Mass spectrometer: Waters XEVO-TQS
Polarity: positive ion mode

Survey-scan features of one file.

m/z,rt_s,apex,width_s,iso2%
326.498,332,6.3e6,22,-
358.057,351,6.3e6,28,-
710.694,354,6.1e6,19,-
446.525,364,6.6e6,28,-
760.235,383,6.5e6,101,-
685.219,395,6.4e6,35,-
326.433,405,6.5e6,19,-
562.578,408,6.5e6,32,-
460.543,408,6.4e6,47,-
489.605,421,6.3e6,28,-
628.379,430,6.4e6,35,-
753.642,430,6.3e6,35,-
759.211,452,5.8e6,32,-
623.194,456,6.6e6,25,-
267.986,459,6.2e6,32,-
579.156,468,6.6e6,76,-
579.220,468,6.5e6,104,-
117.601,475,6.2e6,28,-
358.441,475,6.1e6,47,-
534.797,481,6.6e6,73,-
563.922,484,6.5e6,25,-
358.185,484,6.4e6,28,-
608.408,484,6.3e6,28,-
520.138,487,6.6e6,28,-
667.232,487,6.2e6,57,-
564.114,490,6.6e6,117,-
535.181,490,6.5e6,35,-
563.794,490,6.0e6,41,-
535.373,490,5.4e6,22,-
357.993,494,6.6e6,85,-
711.206,497,6.5e6,25,-
608.088,500,6.6e6,108,-
535.053,500,6.5e6,54,-
652.190,500,6.0e6,47,-
753.642,500,5.9e6,66,-
474.306,503,5.7e6,16,-
798.895,503,5.1e6,19,-
518.026,506,6.4e6,28,-
666.976,506,6.3e6,44,-
579.412,513,6.5e6,38,-
562.642,513,6.2e6,47,-
650.526,513,6.2e6,22,-
650.270,513,5.3e6,25,-
534.861,516,6.3e6,44,-
120.802,516,6.0e6,41,-
651.998,516,5.7e6,41,-
607.896,516,5.6e6,25,-
652.254,519,6.2e6,63,-
623.194,519,6.2e6,54,-
799.215,519,5.4e6,32,-
496.518,522,6.4e6,22,-
755.114,522,5.2e6,25,-
754.922,525,6.6e6,22,-
711.078,525,6.2e6,41,-
539.982,525,6.1e6,32,-
696.100,525,5.6e6,22,-
606.552,528,6.6e6,76,-
608.408,528,6.5e6,16,-
518.154,528,6.3e6,38,-
608.152,528,6.3e6,25,-
754.858,531,6.3e6,41,-
358.377,531,6.1e6,41,-
652.382,531,5.8e6,22,-
563.858,531,5.4e6,41,-
584.597,538,6.3e6,16,-
518.026,538,6.3e6,16,-
608.024,538,6.2e6,47,-
754.987,538,5.7e6,32,-
